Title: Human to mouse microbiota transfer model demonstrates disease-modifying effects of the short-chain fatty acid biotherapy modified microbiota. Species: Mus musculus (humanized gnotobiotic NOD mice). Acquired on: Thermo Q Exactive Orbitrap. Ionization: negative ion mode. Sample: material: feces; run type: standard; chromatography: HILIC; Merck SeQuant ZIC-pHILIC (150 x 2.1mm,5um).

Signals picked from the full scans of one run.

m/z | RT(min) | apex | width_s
132.0566 | 2.57 | 1.3e5 | 6
145.0517 | 2.57 | 9.6e4 | 9
163.0624 | 2.57 | 8.6e4 | 8
136.0516 | 2.57 | 8.3e4 | 9
120.0566 | 2.57 | 7.5e4 | 9
150.0672 | 2.57 | 6.7e4 | 6
131.0359 | 2.57 | 6.6e4 | 5
186.0782 | 2.57 | 5.7e4 | 6
121.0519 | 2.57 | 5.6e4 | 10
148.0516 | 2.57 | 5.4e4 | 6
130.0410 | 2.57 | 5.3e4 | 10
133.0518 | 2.57 | 5.2e4 | 9
147.0674 | 2.57 | 4.3e4 | 5
118.0410 | 2.57 | 4.3e4 | 6
175.0622 | 2.57 | 3.2e4 | 10
107.0362 | 2.84 | 1.1e5 | 5
132.0567 | 2.84 | 9.6e4 | 5
145.0517 | 2.84 | 7.2e4 | 8
133.0519 | 2.84 | 4.4e4 | 5
87.0450 | 2.88 | 5.7e4 | 117
348.8828 | 2.89 | 3.4e4 | 71
198.9543 | 2.91 | 4.6e4 | 81
666.0593 | 3.06 | 1.0e5 | 18
736.1371 | 3.06 | 5.6e4 | 13
92.0253 | 3.10 | 5.9e4 | 12
473.2814 | 3.12 | 4.3e4 | 11
441.2029 | 3.15 | 8.8e4 | 27
353.3424 | 3.15 | 3.2e4 | 6
730.9693 | 3.17 | 3.3e4 | 6
695.0112 | 3.18 | 5.0e4 | 8
337.2052 | 3.20 | 1.8e5 | 24
699.4778 | 3.20 | 1.0e5 | 15
339.3266 | 3.20 | 8.1e4 | 14
397.2255 | 3.22 | 2.2e5 | 23
283.2218 | 3.22 | 5.9e4 | 6
261.1370 | 3.22 | 5.5e4 | 15
425.2576 | 3.23 | 5.2e4 | 10
220.9363 | 3.23 | 4.9e4 | 5
373.0437 | 3.23 | 4.7e4 | 6
166.9837 | 3.23 | 3.3e4 | 34
